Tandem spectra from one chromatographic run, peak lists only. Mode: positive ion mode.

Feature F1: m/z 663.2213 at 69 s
449.224 16
495.246 50
496.192 23
549.316 26
551.218 93
551.376 18
552.226 39
607.294 100
607.444 17
608.340 32

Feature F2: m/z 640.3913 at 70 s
196.085 100
214.062 50
298.053 21
311.929 21
427.197 17
527.230 42
549.168 14
595.566 20
610.147 18
612.897 17

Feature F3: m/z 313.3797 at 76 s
101.044 10
210.085 11
223.959 10
239.091 12
249.022 12
257.121 14
258.147 11
269.264 12
295.069 55
296.328 100

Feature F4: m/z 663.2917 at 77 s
336.172 27
495.197 31
496.229 25
511.866 10
549.262 17
551.260 66
552.285 38
607.353 100
608.303 20
645.190 9

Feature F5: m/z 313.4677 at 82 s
109.056 17
137.108 13
186.928 12
213.053 10
229.170 19
239.240 19
267.115 9
276.334 12
295.138 11
296.367 100

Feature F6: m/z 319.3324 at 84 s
159.053 17
230.840 17
231.029 24
248.945 35
265.992 19
266.974 17
283.059 83
300.300 18
301.082 100
302.120 26

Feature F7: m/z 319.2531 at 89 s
175.001 7
205.129 12
231.061 19
265.128 13
266.978 15
283.069 100
284.081 8
299.167 11
301.090 66
302.080 17

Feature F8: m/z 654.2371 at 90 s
196.144 100
210.090 89
211.138 39
416.038 39
524.522 39
606.022 31
620.616 32
627.215 30
635.769 31
636.087 42

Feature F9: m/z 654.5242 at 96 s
196.083 66
210.082 58
211.229 72
427.265 100
590.159 53
606.875 38
617.960 38
618.647 34
635.993 54
642.086 49

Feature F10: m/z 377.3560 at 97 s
142.067 14
157.074 13
159.076 38
171.171 30
197.091 17
237.203 12
251.133 100
265.241 12
291.959 11
359.200 19

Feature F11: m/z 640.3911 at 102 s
196.094 100
214.169 21
310.085 10
427.194 27
490.369 9
503.178 13
527.340 33
578.804 12
595.850 11
620.782 9

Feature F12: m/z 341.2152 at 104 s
109.025 24
132.147 45
150.991 25
227.024 31
228.209 25
247.022 39
285.210 100
305.022 36
311.241 33
322.048 86

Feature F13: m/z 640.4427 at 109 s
196.105 100
214.091 34
414.147 17
427.314 14
429.444 16
544.966 18
563.365 16
594.982 26
612.167 20
622.710 17

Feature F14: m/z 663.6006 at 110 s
336.086 20
336.269 9
495.282 13
496.303 14
549.258 16
550.212 8
551.252 49
552.264 15
607.346 100
608.311 21

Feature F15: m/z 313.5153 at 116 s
112.929 19
123.109 39
163.054 14
228.084 16
271.272 16
277.101 36
295.147 21
296.328 100
297.109 14
309.928 11

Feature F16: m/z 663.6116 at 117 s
495.283 38
496.289 22
549.201 71
551.254 63
551.531 18
552.315 53
553.262 10
607.280 100
607.455 24
608.300 34

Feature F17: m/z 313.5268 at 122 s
123.084 40
170.115 19
173.116 26
221.991 18
268.336 24
277.147 13
291.116 21
295.172 19
296.300 100
297.263 93

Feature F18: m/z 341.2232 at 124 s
111.022 31
137.141 42
180.116 47
236.084 66
255.116 36
265.116 35
270.273 71
297.116 49
322.348 100
323.053 72

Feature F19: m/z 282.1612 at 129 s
162.963 17
191.022 16
193.178 10
247.216 100
248.272 8
254.209 10
262.178 10
263.249 9
264.087 10
265.218 77

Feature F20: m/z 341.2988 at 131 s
123.114 100
137.148 72
252.115 55
282.296 75
285.086 61
295.193 68
312.178 54
322.258 58
324.084 59
325.084 68

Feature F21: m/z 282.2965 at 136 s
107.040 29
149.134 22
179.904 31
236.959 27
245.130 45
247.238 100
253.022 23
263.194 32
265.023 93
265.215 41

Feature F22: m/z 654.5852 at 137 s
210.093 85
441.177 71
529.210 71
531.838 100
555.928 67
635.741 64
636.835 86
637.939 80
640.522 67
650.839 87

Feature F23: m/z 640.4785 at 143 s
196.060 69
214.053 100
427.215 41
488.210 56
505.584 40
528.282 45
593.281 53
611.116 56
612.253 49
635.679 48

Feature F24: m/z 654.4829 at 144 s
196.059 100
197.051 39
210.114 62
282.084 54
441.122 80
527.238 40
541.178 42
565.523 39
626.312 82
635.083 48

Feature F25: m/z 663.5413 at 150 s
336.163 11
495.310 40
549.209 34
551.190 84
551.391 16
552.329 46
553.331 10
607.312 100
608.240 25
608.489 13

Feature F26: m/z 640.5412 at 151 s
196.126 100
414.272 25
485.333 37
499.334 46
527.159 48
528.252 35
579.990 26
604.531 36
612.149 29
613.459 21

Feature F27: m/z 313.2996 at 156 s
111.146 17
151.053 33
183.022 34
200.085 17
257.116 51
275.178 17
296.290 100
296.713 15
297.016 57
297.287 14

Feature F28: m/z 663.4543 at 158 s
449.259 12
495.144 13
496.243 18
549.177 10
551.302 69
552.234 21
591.183 9
607.309 100
608.002 10
608.338 18

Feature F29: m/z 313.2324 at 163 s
123.027 90
142.866 87
149.174 77
165.147 89
172.111 80
247.081 98
267.054 99
280.241 100
294.178 97
295.116 80

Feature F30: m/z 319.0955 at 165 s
231.135 36
257.077 41
266.976 44
273.139 31
283.047 89
284.090 32
299.065 55
299.234 29
301.075 100
302.076 37

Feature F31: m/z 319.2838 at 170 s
221.068 15
230.996 16
249.040 11
257.199 15
266.983 16
283.034 100
284.098 17
299.347 15
301.066 86
303.084 12

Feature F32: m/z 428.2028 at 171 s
131.991 40
310.112 49
338.135 45
372.116 21
391.979 100
392.139 21
408.710 41
409.257 32
410.000 73
410.875 22

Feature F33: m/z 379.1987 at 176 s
142.116 37
159.124 79
171.044 42
185.116 35
187.241 32
252.094 34
253.197 100
285.116 27
293.108 39
362.134 95

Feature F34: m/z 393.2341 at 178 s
146.897 24
226.005 33
251.200 35
267.158 36
268.105 100
269.150 63
345.991 25
365.256 38
375.653 31
376.253 53

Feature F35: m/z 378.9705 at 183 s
171.047 100
201.053 51
213.211 70
229.085 80
242.991 48
285.115 40
291.085 58
317.022 54
359.971 40
360.236 88

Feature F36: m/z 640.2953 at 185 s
196.122 100
214.131 17
427.246 19
443.241 16
527.139 34
528.241 15
577.888 17
604.206 32
623.203 16
623.773 15

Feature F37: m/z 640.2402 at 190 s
196.071 100
197.158 21
214.112 49
310.123 35
443.692 20
522.398 20
527.089 32
528.173 33
559.584 21
612.219 21

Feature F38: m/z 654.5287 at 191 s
196.071 100
210.045 80
515.803 41
541.295 42
550.834 45
569.678 36
585.272 54
606.967 68
635.836 54
636.792 46

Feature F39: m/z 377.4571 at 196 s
131.040 17
171.101 18
211.143 20
244.942 62
251.158 100
286.962 21
317.036 27
354.303 18
359.015 46
362.371 22

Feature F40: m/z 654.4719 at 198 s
186.119 65
210.064 100
214.089 72
372.998 57
441.928 68
523.991 57
572.491 57
596.585 67
650.372 65
652.553 67

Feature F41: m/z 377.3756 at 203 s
157.045 25
211.132 26
245.032 59
247.084 37
251.102 100
252.038 33
253.120 28
298.866 29
333.260 32
359.145 52

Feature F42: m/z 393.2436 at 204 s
173.086 36
241.209 36
267.161 55
268.089 99
269.183 74
309.225 35
329.084 36
374.087 55
375.070 55
376.115 100

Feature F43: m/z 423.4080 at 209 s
281.991 36
291.003 46
308.173 49
335.959 80
354.023 83
379.122 100
381.054 62
389.127 63
394.991 49
407.282 53

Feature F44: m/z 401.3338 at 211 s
133.057 75
144.970 35
176.956 55
214.987 34
294.987 51
300.013 38
301.012 62
329.270 35
357.148 100
383.190 95

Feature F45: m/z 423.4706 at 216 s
301.180 63
310.055 77
336.132 69
338.991 54
362.834 49
379.043 50
405.103 100
405.993 84
413.366 53
413.742 55

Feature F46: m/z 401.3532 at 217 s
133.076 100
145.039 26
189.089 61
207.035 30
239.116 25
251.102 30
295.148 36
313.061 35
357.225 68
383.229 38

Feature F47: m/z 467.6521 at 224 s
329.084 51
334.051 78
335.113 45
408.010 65
423.124 100
426.710 53
430.742 43
447.492 79
449.970 49
451.316 42

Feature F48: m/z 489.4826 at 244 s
145.024 28
177.047 57
215.078 54
239.112 58
251.122 33
283.127 35
295.096 49
339.183 28
401.200 100
445.264 76

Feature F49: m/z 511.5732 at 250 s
249.092 89
269.049 38
285.094 35
305.057 29
317.107 49
448.022 27
451.007 42
467.235 100
491.961 52
493.262 89

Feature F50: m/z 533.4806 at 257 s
177.055 66
221.069 29
251.048 27
283.160 30
284.934 100
295.047 31
339.146 25
445.192 44
489.238 54
515.276 27

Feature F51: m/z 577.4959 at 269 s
177.067 61
215.085 70
239.071 61
283.173 44
339.117 68
427.210 42
489.226 49
533.313 100
534.149 91
557.645 53

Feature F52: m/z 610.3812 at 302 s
493.970 12
494.946 8
551.973 100
552.976 36
553.988 9

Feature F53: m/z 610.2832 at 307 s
414.028 23
415.012 39
466.519 22
512.083 39
549.215 22
551.921 35
572.955 31
592.018 100
592.938 52
593.867 51

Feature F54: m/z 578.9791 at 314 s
215.131 54
239.148 45
300.979 62
302.030 60
505.897 43
559.117 50
559.997 100
560.894 47
561.206 62
562.361 46

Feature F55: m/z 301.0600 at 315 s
187.064 73
242.822 28
259.865 25
280.775 18
281.092 29
282.140 25
283.160 100
284.005 45
284.184 21
298.835 29

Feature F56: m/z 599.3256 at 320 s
306.105 51
308.089 20
342.086 100
343.076 25
536.085 18
546.170 22
562.121 27
580.039 60
581.025 26
581.911 19

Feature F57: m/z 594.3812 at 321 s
275.095 4
339.091 4
575.217 4
576.137 16
577.220 100
578.212 22
579.213 4

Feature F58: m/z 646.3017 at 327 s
324.960 85
343.003 100
532.048 65
550.025 41
551.091 39
593.014 69
609.984 57
611.101 87
627.808 55
644.328 86

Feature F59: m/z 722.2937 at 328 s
396.278 7
414.320 30
415.363 9
574.322 5
576.323 100
577.344 29
702.177 5
703.931 5
704.378 11
720.398 11

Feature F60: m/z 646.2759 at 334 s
412.031 8
412.240 21
413.247 18
536.367 8
581.943 9
582.945 8
602.303 11
607.523 9
627.033 20
644.229 100

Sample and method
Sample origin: Fungi
MS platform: amaZon X
Study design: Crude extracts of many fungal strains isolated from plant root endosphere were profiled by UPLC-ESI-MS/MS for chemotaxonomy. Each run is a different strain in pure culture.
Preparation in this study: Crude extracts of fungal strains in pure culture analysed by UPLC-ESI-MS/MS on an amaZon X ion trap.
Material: crude extract of pure fungal culture
Setting: root endosphere isolate
Method: UPLC-ESI-MS/MS, amaZon X
Project: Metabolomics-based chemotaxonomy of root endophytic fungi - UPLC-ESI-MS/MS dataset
